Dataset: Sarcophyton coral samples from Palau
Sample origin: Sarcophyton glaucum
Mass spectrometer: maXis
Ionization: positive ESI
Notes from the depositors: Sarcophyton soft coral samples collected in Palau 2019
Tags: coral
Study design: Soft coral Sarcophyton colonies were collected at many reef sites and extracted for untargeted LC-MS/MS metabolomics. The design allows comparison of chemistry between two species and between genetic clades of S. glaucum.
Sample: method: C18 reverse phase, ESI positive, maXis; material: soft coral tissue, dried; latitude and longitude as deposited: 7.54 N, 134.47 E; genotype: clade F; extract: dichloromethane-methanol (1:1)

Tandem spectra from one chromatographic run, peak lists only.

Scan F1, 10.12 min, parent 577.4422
295.1765 / 9
296.1769 / 1
319.2122 / 2
323.1874 / 4
325.2018 / 2
326.2352 / 1
535.3959 / 2
536.3985 / 1
575.4631 / 8
577.4430 / 100

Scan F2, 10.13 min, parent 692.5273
374.2932 / 11
438.2945 / 34
439.2955 / 8
559.4075 / 10
626.5142 / 8
628.5261 / 28
629.5360 / 11
689.4788 / 20
690.5062 / 32
692.5278 / 100

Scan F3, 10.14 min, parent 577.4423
237.1294 / 2
253.1266 / 1
295.1755 / 11
296.1805 / 1
323.1866 / 3
325.2036 / 2
535.3928 / 2
536.3987 / 1
575.4616 / 2
577.4426 / 100

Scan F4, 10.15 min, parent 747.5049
184.0520 / 7
251.0764 / 41
269.0887 / 19
308.1363 / 7
493.2884 / 9
684.5200 / 10
687.4803 / 13
744.5397 / 84
745.5436 / 53
747.5046 / 100

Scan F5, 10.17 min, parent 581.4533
107.0549 / 2
147.0918 / 2
307.1912 / 9
323.1883 / 5
325.2032 / 100
326.2061 / 25
327.2152 / 7
578.4459 / 15
579.4392 / 17
581.4523 / 52

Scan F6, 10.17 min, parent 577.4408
147.0922 / 3
211.1297 / 4
267.1973 / 6
295.1734 / 6
307.1916 / 7
323.1871 / 15
325.2029 / 100
326.2054 / 6
575.4332 / 8
577.4410 / 57

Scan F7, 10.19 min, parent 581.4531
307.1913 / 8
325.2028 / 100
326.2064 / 23
327.2115 / 3
579.4368 / 7
581.4516 / 40

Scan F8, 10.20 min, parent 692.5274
374.2966 / 18
438.2960 / 31
439.2991 / 8
449.2603 / 5
628.5300 / 31
629.5295 / 12
630.5366 / 5
689.5319 / 16
690.5323 / 10
692.5259 / 100

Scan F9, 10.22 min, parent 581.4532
175.1259 / 5
225.0569 / 5
307.1909 / 7
323.1862 / 9
325.2028 / 100
326.2070 / 27
327.2178 / 8
578.4327 / 5
579.4384 / 38
581.4517 / 53

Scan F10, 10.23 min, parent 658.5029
207.0463 / 16
225.0584 / 72
377.1862 / 12
489.3154 / 24
546.3747 / 18
549.3395 / 20
601.4438 / 39
602.4493 / 12
656.4867 / 13
658.5028 / 100

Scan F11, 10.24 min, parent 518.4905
121.0742 / 3
135.0900 / 3
250.2370 / 7
256.2493 / 5
262.2386 / 100
263.2416 / 18
280.2502 / 20
281.2552 / 3
515.3591 / 3
518.4893 / 3

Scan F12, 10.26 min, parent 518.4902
95.0532 / 5
123.0881 / 5
133.0756 / 5
147.0894 / 4
250.2389 / 11
262.2383 / 100
263.2421 / 20
280.2479 / 22
281.2544 / 4
515.4005 / 5

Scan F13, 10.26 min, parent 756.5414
274.1307 / 3
320.1396 / 17
321.1412 / 4
499.3731 / 5
584.3888 / 5
585.3944 / 3
644.4153 / 6
696.5225 / 8
697.5250 / 4
756.5408 / 100

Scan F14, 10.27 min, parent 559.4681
303.2173 / 12
304.2222 / 3
557.4520 / 4
559.4680 / 100

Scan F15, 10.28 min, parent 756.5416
274.1286 / 3
320.1378 / 18
321.1432 / 3
499.3718 / 3
584.3929 / 6
644.4182 / 7
696.5187 / 8
697.5213 / 4
753.5590 / 3
756.5407 / 100

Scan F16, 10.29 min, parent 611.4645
323.1891 / 10
353.1992 / 13
355.2155 / 100
356.2183 / 22
608.4707 / 7
608.6746 / 12
609.3297 / 7
609.4663 / 83
609.6705 / 6
611.4619 / 60

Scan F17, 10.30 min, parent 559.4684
303.2176 / 13
304.2218 / 3
557.4492 / 2
559.4683 / 100

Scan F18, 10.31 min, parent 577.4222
157.0770 / 7
211.1287 / 7
321.1699 / 61
322.1762 / 9
323.1891 / 44
324.1929 / 7
325.2034 / 15
575.4247 / 15
575.4592 / 17
577.4241 / 100

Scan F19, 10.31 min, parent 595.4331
309.2080 / 5
337.1691 / 18
338.1684 / 5
339.1827 / 12
339.2201 / 7
340.1877 / 5
341.1984 / 13
343.2108 / 5
593.4530 / 20
595.4353 / 100

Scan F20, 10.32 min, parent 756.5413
320.1399 / 6
501.3157 / 2
584.3902 / 3
644.4167 / 7
645.4159 / 2
696.5167 / 7
697.5220 / 3
753.5454 / 5
754.5646 / 4
756.5399 / 100

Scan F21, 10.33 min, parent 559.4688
107.0548 / 3
119.0554 / 2
185.1127 / 2
303.2180 / 14
304.2210 / 5
307.1974 / 3
556.4371 / 4
557.2869 / 2
557.4492 / 11
559.4687 / 100

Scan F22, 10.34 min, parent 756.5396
173.1273 / 2
184.0518 / 2
320.1377 / 6
584.3927 / 3
644.4156 / 5
696.5213 / 5
697.5109 / 3
753.5546 / 3
754.5623 / 2
756.5375 / 100

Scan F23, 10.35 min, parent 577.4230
119.0565 / 4
321.1697 / 7
323.1868 / 21
325.1996 / 5
351.1641 / 7
463.3003 / 19
464.3041 / 5
575.3664 / 7
575.4271 / 100
577.4282 / 34

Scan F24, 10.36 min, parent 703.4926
299.1879 / 2
352.3097 / 3
393.1991 / 2
416.3098 / 2
447.2444 / 15
448.2476 / 5
555.4357 / 5
556.4421 / 2
701.5245 / 3
703.4921 / 100

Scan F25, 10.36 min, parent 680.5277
137.0322 / 3
374.2940 / 13
375.3039 / 5
438.2961 / 31
439.2999 / 11
616.5281 / 27
617.5328 / 9
677.4507 / 3
677.5027 / 5
680.5279 / 100

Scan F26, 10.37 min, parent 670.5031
350.2969 / 3
414.2948 / 2
417.3027 / 5
446.2457 / 8
558.3740 / 22
559.3833 / 7
611.4426 / 3
667.5222 / 3
668.5262 / 2
670.5029 / 100

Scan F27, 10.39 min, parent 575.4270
317.1952 / 1
321.1765 / 2
323.1863 / 3
351.1705 / 3
463.2981 / 24
464.2996 / 6
572.4636 / 1
572.5126 / 1
573.4823 / 7
575.4269 / 100

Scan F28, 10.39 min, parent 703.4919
393.1987 / 4
438.2957 / 12
447.2482 / 25
448.2462 / 4
449.2591 / 10
555.4379 / 8
642.5410 / 7
700.5310 / 4
701.5433 / 9
703.4932 / 100

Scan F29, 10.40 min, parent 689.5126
433.2655 / 27
434.2683 / 7
436.2808 / 7
605.4522 / 6
627.4976 / 7
686.4434 / 7
686.5269 / 5
687.4562 / 5
687.5210 / 20
689.5126 / 100

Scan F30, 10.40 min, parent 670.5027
301.2059 / 2
417.3038 / 23
418.3081 / 4
446.2455 / 8
447.2505 / 2
558.3751 / 25
559.3812 / 8
667.5188 / 9
668.5255 / 6
670.5031 / 100

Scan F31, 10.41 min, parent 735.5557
377.2030 / 1
416.3110 / 1
449.2596 / 4
450.2605 / 1
451.2773 / 23
452.2797 / 7
453.2849 / 1
661.4758 / 1
733.5414 / 17
735.5559 / 100

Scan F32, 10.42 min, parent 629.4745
265.1690 / 10
310.2627 / 15
371.2111 / 67
372.2146 / 22
474.3092 / 12
586.4286 / 9
626.5358 / 29
627.4600 / 46
627.9686 / 12
629.4754 / 100

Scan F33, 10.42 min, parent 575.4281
297.1922 / 2
323.1881 / 8
351.1732 / 3
463.2964 / 6
464.3046 / 2
572.5015 / 7
573.4840 / 100
575.4258 / 26

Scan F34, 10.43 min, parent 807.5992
165.0674 / 1
184.0498 / 1
381.1807 / 1
527.3562 / 1
528.3604 / 1
572.5010 / 2
736.5571 / 2
804.5695 / 1
804.6545 / 1
807.6001 / 100

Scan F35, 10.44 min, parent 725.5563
337.2591 / 2
469.3085 / 37
470.3138 / 13
471.3135 / 3
551.3302 / 3
593.5105 / 3
685.4360 / 7
686.4440 / 4
722.5261 / 2
725.5551 / 100

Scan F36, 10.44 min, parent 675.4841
417.3011 / 11
418.3034 / 3
451.2274 / 4
563.3547 / 14
564.3563 / 9
604.5380 / 2
672.5106 / 3
672.6060 / 2
673.5438 / 68
675.4839 / 100

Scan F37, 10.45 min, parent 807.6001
161.1138 / 1
184.0526 / 2
191.9817 / 1
371.2039 / 1
393.1849 / 1
725.5468 / 2
804.6109 / 2
805.4989 / 2
805.5920 / 4
807.6079 / 100

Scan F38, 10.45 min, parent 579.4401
262.2367 / 7
280.2552 / 6
321.1690 / 6
323.1879 / 26
324.1932 / 7
325.2033 / 20
327.2201 / 6
576.4377 / 9
577.4235 / 36
579.4381 / 100

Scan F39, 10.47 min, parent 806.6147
496.3229 / 1
803.6118 / 1
804.5847 / 1
806.6151 / 100

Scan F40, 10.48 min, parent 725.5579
135.0910 / 15
434.2502 / 11
452.2592 / 14
469.3090 / 25
551.3211 / 13
607.3929 / 12
685.4347 / 24
686.4422 / 11
723.5475 / 11
725.5549 / 100

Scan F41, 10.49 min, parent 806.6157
806.6149 / 100

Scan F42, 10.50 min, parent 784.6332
259.2277 / 18
276.2553 / 100
277.2573 / 22
294.2659 / 14
328.3111 / 18
424.3735 / 15
586.5552 / 34
587.5595 / 18
604.5653 / 21
766.6208 / 14

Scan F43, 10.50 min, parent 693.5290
411.2650 / 4
630.5452 / 1
651.4821 / 1
690.5268 / 1
691.5053 / 1
693.5284 / 100

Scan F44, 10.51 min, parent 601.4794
343.2152 / 4
345.2294 / 12
346.2357 / 3
347.2438 / 3
539.4444 / 1
541.4568 / 12
542.4622 / 6
598.4602 / 3
599.4644 / 13
601.4794 / 100

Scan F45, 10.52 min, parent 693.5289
152.0451 / 1
374.2938 / 1
411.2647 / 4
412.2701 / 2
438.2937 / 2
630.5430 / 2
631.5468 / 1
651.4831 / 1
652.4891 / 1
693.5289 / 100

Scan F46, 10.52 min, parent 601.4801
199.1281 / 1
285.2043 / 2
343.2156 / 2
345.2312 / 10
346.2345 / 2
541.4570 / 14
542.4586 / 5
543.4632 / 1
599.4653 / 8
601.4789 / 100

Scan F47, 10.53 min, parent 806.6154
496.3143 / 1
739.5733 / 1
803.6129 / 1
806.6155 / 100

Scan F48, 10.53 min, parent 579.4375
323.1874 / 100
324.1905 / 24
325.2004 / 6
341.1984 / 3
579.4366 / 46

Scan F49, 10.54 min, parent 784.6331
259.2263 / 20
276.2553 / 100
277.2572 / 27
294.2670 / 15
328.3079 / 21
424.3744 / 11
586.5540 / 30
587.5559 / 16
588.5710 / 9
604.5670 / 15

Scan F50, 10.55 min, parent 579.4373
323.1871 / 100
324.1912 / 24
325.1987 / 5
341.2009 / 2
579.4373 / 39

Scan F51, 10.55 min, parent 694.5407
152.0440 / 4
374.2964 / 15
375.2967 / 3
438.2966 / 14
439.2991 / 5
545.4896 / 3
630.5458 / 23
631.5496 / 11
692.5257 / 3
694.5413 / 100

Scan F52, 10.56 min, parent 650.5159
358.3012 / 12
367.1765 / 8
422.2998 / 44
423.2998 / 17
586.5137 / 33
587.5154 / 9
588.5235 / 5
647.4462 / 8
648.5377 / 5
650.5174 / 100

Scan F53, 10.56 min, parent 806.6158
121.0337 / 2
191.9790 / 1
263.1124 / 2
437.1897 / 1
475.3434 / 2
738.5848 / 2
740.5703 / 2
803.5952 / 3
804.6317 / 2
806.6145 / 100

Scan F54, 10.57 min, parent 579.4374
323.1873 / 100
324.1897 / 25
325.2020 / 31
326.2053 / 5
341.2013 / 2
577.3428 / 2
577.4230 / 5
579.4370 / 72

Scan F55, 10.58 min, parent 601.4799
179.1189 / 4
343.2139 / 10
345.2317 / 12
346.2329 / 3
541.4575 / 9
542.4639 / 4
598.4606 / 7
599.4626 / 46
599.5305 / 7
601.4792 / 100

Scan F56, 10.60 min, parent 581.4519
175.1266 / 3
303.2188 / 2
323.1869 / 30
324.1916 / 9
325.2034 / 100
326.2069 / 26
327.2131 / 4
578.5833 / 2
579.4402 / 63
581.4467 / 69

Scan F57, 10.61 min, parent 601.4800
343.2168 / 6
345.2314 / 22
346.2331 / 8
347.1832 / 2
355.1842 / 3
541.4580 / 6
598.4466 / 3
598.4761 / 3
599.4615 / 20
601.4786 / 100

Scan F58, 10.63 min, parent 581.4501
295.1764 / 3
323.1869 / 31
324.1884 / 7
325.2026 / 100
326.2073 / 23
327.2129 / 4
328.2218 / 3
578.5901 / 6
579.4420 / 46
581.4454 / 61

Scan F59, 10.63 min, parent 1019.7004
339.1898 / 1
447.2373 / 1
691.2014 / 1
703.4946 / 9
704.4919 / 7
763.4542 / 3
765.4803 / 3
766.4780 / 1
1017.6730 / 1
1019.7016 / 100

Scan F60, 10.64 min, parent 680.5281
360.2768 / 13
399.2457 / 14
423.3047 / 12
424.2808 / 31
613.5347 / 13
616.5282 / 28
617.5280 / 14
677.5351 / 34
678.5350 / 14
680.5261 / 100

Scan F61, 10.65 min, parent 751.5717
323.1889 / 1
347.2089 / 2
348.2162 / 1
361.2635 / 1
469.3127 / 2
470.3132 / 1
709.5217 / 1
748.6263 / 1
749.5582 / 1
751.5717 / 100

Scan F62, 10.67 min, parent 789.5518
279.0726 / 8
297.0840 / 6
617.4000 / 4
677.4225 / 4
729.5309 / 7
730.5321 / 4
786.0572 / 2
786.5856 / 14
787.5859 / 10
789.5511 / 100

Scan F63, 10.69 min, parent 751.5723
323.1870 / 1
324.1888 / 1
347.2112 / 1
469.3100 / 2
694.5413 / 1
695.5466 / 1
751.5719 / 100

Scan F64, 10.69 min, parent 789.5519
279.0739 / 9
297.0838 / 9
353.1488 / 3
617.4074 / 3
677.4230 / 6
729.5286 / 12
730.5358 / 5
786.5881 / 12
787.5921 / 10
789.5513 / 100

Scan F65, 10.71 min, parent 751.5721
323.1834 / 1
347.2108 / 1
438.2943 / 1
469.3072 / 2
630.5433 / 1
694.5416 / 6
695.5485 / 2
696.5487 / 1
709.5176 / 1
751.5717 / 100

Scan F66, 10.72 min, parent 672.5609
108.0170 / 19
334.3013 / 6
352.3114 / 100
353.3158 / 24
354.3175 / 3
398.3009 / 4
416.3116 / 36
417.3146 / 9
422.3007 / 5
612.5337 / 4

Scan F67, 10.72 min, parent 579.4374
223.0761 / 7
323.1863 / 100
324.1931 / 27
325.2014 / 11
327.2147 / 10
341.1990 / 9
576.5011 / 7
577.3290 / 7
577.4458 / 8
579.4377 / 33

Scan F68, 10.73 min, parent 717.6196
90.0051 / 3
108.0173 / 19
334.3011 / 4
352.3121 / 100
353.3161 / 21
354.3174 / 3
398.3028 / 5
416.3127 / 86
417.3147 / 22
418.3117 / 5

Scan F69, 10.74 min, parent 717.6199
90.0032 / 3
108.0173 / 20
334.2985 / 6
352.3121 / 100
353.3147 / 24
354.3184 / 3
398.3009 / 7
416.3133 / 92
417.3165 / 24
418.3141 / 7

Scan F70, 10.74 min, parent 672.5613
90.0037 / 4
108.0172 / 23
334.2997 / 7
352.3120 / 100
353.3163 / 26
398.3026 / 7
416.3127 / 37
417.3148 / 10
422.3020 / 9
612.5328 / 11

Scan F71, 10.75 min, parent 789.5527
251.0769 / 4
279.0716 / 20
297.0848 / 15
617.4026 / 4
677.4225 / 4
729.5273 / 11
730.5360 / 5
786.5950 / 17
787.5905 / 8
789.5522 / 100

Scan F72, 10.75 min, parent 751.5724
361.2623 / 6
375.2400 / 3
438.2958 / 5
469.3055 / 4
597.4478 / 3
694.5472 / 22
695.5487 / 10
748.5511 / 6
749.5627 / 7
751.5727 / 100

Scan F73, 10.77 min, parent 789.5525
233.0634 / 7
279.0743 / 33
280.0772 / 5
297.0851 / 22
617.3972 / 5
729.5296 / 11
785.5987 / 5
786.5944 / 27
787.5996 / 10
789.5521 / 100

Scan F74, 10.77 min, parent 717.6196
108.0178 / 28
349.1894 / 10
352.3120 / 100
353.3159 / 28
398.2971 / 7
416.3136 / 92
417.3156 / 27
418.3163 / 10
715.5270 / 7
715.5846 / 9

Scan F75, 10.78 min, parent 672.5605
108.0178 / 24
352.3122 / 100
353.3159 / 30
416.3119 / 48
417.3154 / 13
422.2977 / 20
604.5308 / 12
606.5388 / 17
612.5315 / 15
669.5518 / 14

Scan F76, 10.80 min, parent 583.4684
266.2691 / 5
282.2659 / 2
327.2190 / 37
328.2223 / 9
546.5236 / 2
564.5367 / 4
565.5330 / 2
566.5496 / 4
581.4496 / 7
583.4685 / 100

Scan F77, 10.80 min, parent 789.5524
233.0628 / 5
279.0724 / 30
280.0766 / 5
297.0859 / 15
298.0863 / 4
677.4226 / 4
729.5293 / 9
786.5979 / 9
787.5984 / 6
789.5532 / 100

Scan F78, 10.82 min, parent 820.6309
538.2560 / 2
539.2628 / 2
540.2679 / 1
758.6432 / 1
759.5358 / 1
817.5710 / 5
818.5683 / 3
818.6552 / 1
820.6299 / 100

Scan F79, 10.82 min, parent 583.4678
264.2543 / 7
266.2691 / 6
282.2654 / 11
300.2782 / 11
327.2190 / 75
328.2217 / 17
566.5485 / 15
567.5492 / 5
581.4539 / 9
583.4681 / 100

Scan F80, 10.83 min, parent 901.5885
538.2557 / 15
559.2362 / 11
563.2637 / 15
591.2596 / 100
592.2635 / 37
623.2838 / 33
625.2654 / 41
626.2702 / 12
869.5620 / 17
901.5822 / 30

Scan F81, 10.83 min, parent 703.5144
286.1320 / 2
304.1414 / 1
322.1528 / 2
434.2832 / 2
462.2810 / 1
479.2619 / 3
591.3868 / 17
592.3914 / 6
701.5677 / 1
703.5137 / 100

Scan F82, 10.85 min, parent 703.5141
286.1322 / 1
322.1575 / 1
350.1526 / 1
461.2460 / 1
479.2591 / 4
480.2654 / 1
591.3871 / 15
592.3881 / 6
593.3933 / 1
703.5145 / 100

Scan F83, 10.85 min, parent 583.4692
264.2538 / 5
282.2670 / 11
300.2795 / 5
327.2189 / 82
328.2225 / 19
566.5475 / 10
567.5495 / 4
580.4440 / 4
581.4523 / 8
583.4685 / 100

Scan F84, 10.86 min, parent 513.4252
123.0114 / 2
173.1118 / 2
209.0617 / 2
256.2480 / 10
257.2541 / 2
267.1094 / 2
283.2494 / 6
293.1311 / 1
356.3803 / 2
513.4245 / 100

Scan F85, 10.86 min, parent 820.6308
197.0638 / 2
348.1335 / 4
539.2613 / 3
540.2650 / 2
759.5274 / 3
760.5416 / 2
817.5695 / 6
818.6082 / 5
818.6580 / 4
820.6315 / 100

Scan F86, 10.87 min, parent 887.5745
531.2383 / 13
549.2500 / 8
559.2327 / 10
591.2607 / 100
592.2642 / 43
608.2645 / 15
609.2711 / 49
610.2743 / 18
869.5625 / 11
887.5740 / 25

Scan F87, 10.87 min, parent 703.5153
286.1282 / 1
322.1540 / 1
350.1525 / 1
462.2834 / 1
479.2572 / 4
480.2682 / 1
591.3874 / 15
592.3903 / 6
593.3927 / 1
703.5147 / 100

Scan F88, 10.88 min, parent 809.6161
527.3511 / 1
806.6391 / 1
807.6163 / 1
809.6157 / 100

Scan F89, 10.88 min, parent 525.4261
147.0918 / 2
159.0936 / 2
181.0597 / 2
251.1081 / 1
269.1741 / 7
269.2142 / 2
522.5992 / 12
523.2848 / 1
523.5988 / 6
525.4266 / 100

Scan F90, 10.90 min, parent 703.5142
350.1443 / 1
461.2439 / 1
479.2564 / 3
480.2613 / 1
591.3863 / 17
592.3926 / 7
593.3932 / 1
701.5401 / 1
701.5715 / 1
703.5142 / 100

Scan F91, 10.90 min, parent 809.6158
527.3535 / 1
807.6208 / 1
809.6150 / 100

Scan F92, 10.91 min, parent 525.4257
123.0112 / 5
181.0626 / 9
199.1258 / 5
269.1777 / 4
269.2115 / 11
295.1377 / 5
522.5975 / 28
523.2548 / 8
523.6016 / 16
525.4241 / 100

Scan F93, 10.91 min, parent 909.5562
537.2245 / 26
538.2269 / 9
555.2368 / 26
581.2162 / 15
587.2623 / 16
613.2456 / 18
631.2541 / 100
632.2579 / 43
633.2589 / 9
909.5551 / 85

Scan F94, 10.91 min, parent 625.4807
309.2080 / 91
310.2097 / 14
369.2277 / 8
539.9969 / 8
565.4556 / 18
566.4616 / 10
622.0299 / 100
623.0301 / 31
623.4724 / 12
625.4807 / 13

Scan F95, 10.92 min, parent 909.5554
537.2261 / 25
538.2289 / 10
555.2344 / 24
581.2164 / 13
587.2617 / 17
613.2426 / 18
631.2529 / 100
632.2568 / 37
633.2573 / 11
909.5549 / 85

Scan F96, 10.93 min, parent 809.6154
147.0918 / 1
181.0611 / 1
477.2409 / 1
527.3552 / 2
528.3655 / 1
553.3405 / 1
753.5721 / 1
806.6007 / 1
807.3936 / 1
809.6152 / 100

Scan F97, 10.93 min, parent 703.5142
416.2479 / 3
479.2577 / 4
565.4532 / 4
591.3876 / 12
592.3880 / 5
663.4542 / 3
700.5587 / 4
701.4820 / 3
701.5656 / 18
703.5148 / 100

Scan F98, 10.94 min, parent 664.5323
344.2831 / 13
345.2829 / 3
358.2978 / 4
408.2827 / 26
409.2892 / 8
422.3002 / 9
423.3031 / 3
600.5323 / 36
601.5347 / 15
664.5319 / 100

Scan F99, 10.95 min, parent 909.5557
537.2251 / 31
538.2300 / 11
555.2361 / 27
581.2145 / 16
587.2642 / 15
613.2419 / 21
631.2529 / 100
632.2570 / 49
633.2600 / 10
909.5565 / 88

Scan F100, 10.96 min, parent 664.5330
279.1046 / 4
344.2838 / 6
358.3014 / 8
408.2849 / 15
422.3015 / 23
423.3087 / 5
600.5306 / 27
601.5345 / 14
661.4793 / 3
664.5316 / 100
